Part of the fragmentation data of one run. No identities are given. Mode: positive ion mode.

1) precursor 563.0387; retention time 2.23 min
156.0119	4
236.8081	5
271.0266	4
273.0282	4
280.9768	3
293.0130	100
293.1159	4
294.0095	17
295.0071	12
296.0009	4
311.0204	7
311.9348	3
367.1460	3
386.4767	4
387.0957	3
395.3327	3
415.2295	4
422.1713	4

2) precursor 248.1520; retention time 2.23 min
112.1169	7
117.0704	4
119.0492	11
119.0838	4
129.1392	27
147.0436	100
148.0430	6
152.9438	4
155.1152	5
191.1029	4
195.0198	3
204.1017	7
205.0061	4
205.9924	5
206.0564	5
219.0758	5
220.0278	4
224.0207	4

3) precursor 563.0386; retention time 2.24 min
156.0073	4
253.9868	4
271.0327	17
272.0270	4
293.0101	100
294.0197	11
295.0069	5
311.0220	7
326.9886	4
344.9987	5
382.0132	3
428.6680	5
439.1922	5
487.5883	4

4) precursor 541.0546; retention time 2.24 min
156.0112	28
157.0116	6
270.9929	4
271.0299	100
272.0330	15
273.0131	4
293.0139	4
344.9941	5

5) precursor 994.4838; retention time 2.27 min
172.0956	10
195.1100	10
213.1283	16
217.1138	43
294.1754	30
314.1696	51
505.9923	10
596.5201	14
607.3393	23
627.8790	12
681.3209	30
682.3265	24
803.2076	11
808.9147	12
865.7118	11
882.8928	11
886.7033	12
994.4841	100

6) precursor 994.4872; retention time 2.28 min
168.0633	11
169.1381	14
195.1068	9
198.1203	7
212.1373	16
217.1138	17
266.1843	13
294.1775	29
314.1720	56
315.1418	8
554.2566	10
607.3528	41
608.3375	14
609.3412	9
614.4780	8
681.3276	21
682.3206	12
994.4868	100

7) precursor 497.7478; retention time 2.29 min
126.0582	8
147.0406	12
148.0497	14
163.1007	8
181.0908	9
186.0547	8
217.1160	18
229.1645	9
314.1674	10
335.1071	9
349.2657	28
377.1533	8
388.1450	19
432.4941	8
437.0936	18
459.0669	9
485.2012	8
495.2991	100

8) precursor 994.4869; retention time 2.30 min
140.0739	9
195.1131	20
217.1150	33
294.1783	30
314.1412	15
314.1710	33
554.2577	11
582.2873	11
583.0226	9
607.3452	17
608.3481	18
612.6523	9
658.6058	9
673.1370	9
681.3206	36
682.3408	11
911.8546	8
994.4897	100

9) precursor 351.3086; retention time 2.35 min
84.0829	13
100.0770	23
155.1185	10
162.0525	16
169.1337	23
178.1602	9
181.1707	21
206.1518	16
215.0004	9
243.1439	10
259.8850	10
269.2772	11
312.9903	13
337.2152	15
338.1317	10
338.8001	9
349.2708	11
351.3088	100

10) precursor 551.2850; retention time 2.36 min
91.0523	5
102.8614	6
129.1387	18
200.0321	5
207.0556	12
285.0706	6
307.0511	5
310.1104	6
340.1095	6
385.3842	6
435.1947	5
476.9712	5
483.0910	6
493.1243	5
498.6610	7
533.2802	8
536.2007	5
551.2895	100

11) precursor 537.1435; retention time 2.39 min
161.0247	5
169.0120	5
203.0042	7
205.0153	20
206.0248	7
222.9844	5
223.0271	55
224.0303	6
241.0380	100
242.0414	7
259.0490	13
318.1322	5
371.0796	55
372.0877	9
388.1341	5
389.0846	48
390.1072	13
427.0392	5

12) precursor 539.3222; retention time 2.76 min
147.0434	49
165.0997	11
171.1495	31
274.1136	13
277.1891	20
288.1799	14
354.7945	11
394.2870	13
402.0789	11
404.0330	11
408.0437	12
423.3200	15
457.8931	11
475.9394	11
501.8942	12
537.1575	11
537.3198	13
539.3256	100

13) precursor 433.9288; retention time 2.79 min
119.0511	15
137.0805	5
147.0454	100
157.0749	5
160.1346	6
183.1490	6
203.1155	14
204.1022	62
210.1249	6
227.1152	6
274.1912	5
275.1743	29
292.1969	35
317.0690	6
356.7141	7
406.4648	5
407.1359	6
431.1715	6

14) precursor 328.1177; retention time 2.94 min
86.0991	10
136.0775	11
138.0257	7
147.0431	100
148.0464	25
163.0016	8
210.0207	6
220.9549	6
233.0621	7
257.0702	16
270.1131	7
278.9720	7
282.9677	8
299.0927	10
305.9509	6
310.0925	8
317.0936	8
317.3318	10

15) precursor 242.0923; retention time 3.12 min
113.0845	9
136.9859	6
137.0596	29
138.0604	6
151.0754	7
160.9957	17
171.0744	5
174.0438	9
179.0021	15
183.0424	6
197.0105	5
215.0260	5
218.0597	7
220.1326	5
229.0793	6
230.1014	6
238.0130	11
242.0923	100

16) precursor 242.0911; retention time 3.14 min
118.9652	7
137.0604	38
138.0594	7
140.9977	6
155.0444	11
160.9949	10
171.0043	7
184.0741	6
197.0115	8
201.1424	9
215.0250	6
217.9954	9
220.0803	12
223.0105	8
229.1085	7
230.0902	6
231.8561	8
242.0942	100

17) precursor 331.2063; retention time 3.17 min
120.0834	10
121.0171	7
153.0688	8
185.0626	9
210.9269	10
239.0338	9
239.2305	11
242.0941	9
261.1143	13
281.1228	9
283.9896	8
286.0740	8
292.2548	10
296.0921	9
313.1297	9
314.2457	8
329.1873	22
331.2098	100

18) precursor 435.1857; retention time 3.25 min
120.0769	21
153.1283	12
176.0195	9
189.0077	9
209.0872	10
244.1681	9
253.0283	9
311.0117	9
313.2100	9
314.1979	11
332.0945	10
342.9468	11
344.0238	10
375.0374	13
396.0657	13
412.7777	9
414.6909	10
435.1875	100

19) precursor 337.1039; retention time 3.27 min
86.1001	13
122.0655	10
130.0650	14
145.0180	8
168.0789	9
174.1956	10
204.0895	10
230.0693	14
260.0692	9
286.1231	20
292.0809	8
294.2275	8
304.1277	17
315.0600	9
320.6897	8
331.1080	10
331.2086	14
337.0997	100

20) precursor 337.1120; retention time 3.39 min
102.0553	41
171.1487	55
183.0980	69
197.0224	45
221.1653	49
241.0898	45
244.9785	49
246.8773	71
250.9628	55
261.9348	47
268.9805	78
283.0849	57
292.9113	43
295.1074	100
320.9066	57
322.0212	47
331.2198	73
335.1789	43

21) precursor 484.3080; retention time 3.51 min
110.0734	9
123.0568	9
127.1119	8
130.0434	8
203.0553	8
210.1415	16
265.1596	9
289.9714	8
338.0684	10
354.6513	8
417.7196	7
424.3606	10
441.1519	11
442.4961	11
445.0497	9
446.2818	10
457.8898	8
484.3046	100

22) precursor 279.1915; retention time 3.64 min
150.0589	7
165.0950	8
178.0117	9
182.1121	6
190.9998	11
197.0455	6
213.9255	8
226.9171	7
231.9355	7
236.8930	5
254.9634	10
263.1155	6
263.2368	7
270.8737	6
273.0764	9
273.9578	7
279.1909	100

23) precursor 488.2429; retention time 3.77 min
120.0812	13
142.0739	12
155.0868	11
159.0094	11
233.0696	9
245.1516	13
260.1645	15
261.1027	14
344.1466	9
363.3774	14
364.0229	9
405.2881	9
416.7119	9
435.1884	15
446.2755	9
464.5554	9
486.2279	13
486.3220	100

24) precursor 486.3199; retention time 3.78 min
77.0398	7
102.0555	8
103.0575	6
110.0743	10
181.0812	10
182.0514	7
191.1131	8
225.9845	7
235.1535	17
369.1521	7
370.9187	7
372.2509	6
387.8801	6
397.9582	7
411.2630	6
430.1876	6
469.2219	8
486.3156	100

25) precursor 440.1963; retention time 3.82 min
78.0527	5
117.0330	7
133.9700	4
145.0303	20
177.0220	5
177.0541	100
178.0582	7
186.0560	4
235.0736	4
260.0758	4
263.0702	5
310.9655	4
323.0899	15
324.0906	7
375.3022	4
393.7302	4
403.7308	4
422.1572	10

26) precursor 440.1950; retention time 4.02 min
117.0293	12
117.9998	8
123.0798	9
127.0746	7
129.0722	9
132.0929	10
145.0284	19
177.0541	100
178.0583	15
264.1850	9
272.1733	9
278.0895	9
283.0402	9
305.0447	7
306.9791	7
320.0729	7
331.1100	8
407.4876	7

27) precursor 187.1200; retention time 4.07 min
84.9602	5
89.9430	6
129.9624	5
137.9534	4
144.9930	7
150.0035	7
159.9683	9
162.9723	3
163.0060	7
163.1167	10
164.0577	4
174.1056	7
177.0195	5
181.0120	16
181.9946	5
187.1187	100

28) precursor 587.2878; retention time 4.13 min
241.0763	16
245.1693	14
331.1699	47
333.1853	33
343.1615	37
344.1755	29
346.1913	27
348.1982	16
355.2625	27
390.1827	15
391.1821	17
404.2101	15
411.2037	16
462.2032	42
463.2086	44
464.2215	36
465.2267	25
587.2956	100

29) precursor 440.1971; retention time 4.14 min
115.0903	4
145.0282	31
149.1319	4
177.0532	100
178.0578	15
205.1930	5
251.1821	4
264.0689	4
265.0462	8
307.0952	4
308.0675	19
309.0739	6
325.1075	4
351.0248	4
351.0762	7
351.6624	4
383.0914	4
389.9542	4

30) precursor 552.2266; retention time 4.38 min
164.0090	12
190.9365	11
294.7808	12
341.0682	17
349.2549	11
395.2239	24
403.4782	12
413.2394	61
417.0982	11
429.2526	14
431.2481	25
493.1983	22
494.1932	22
511.2074	27
518.9906	13
529.2161	100
530.2160	31
531.2228	14

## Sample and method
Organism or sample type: Homo sapiens
Instrument: impact
Clinical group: healthy
Method: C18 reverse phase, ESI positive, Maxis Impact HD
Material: feces
Extract: ethanol-water (9:1)
Time: day 18
Data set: Malawi Legume Study
Repository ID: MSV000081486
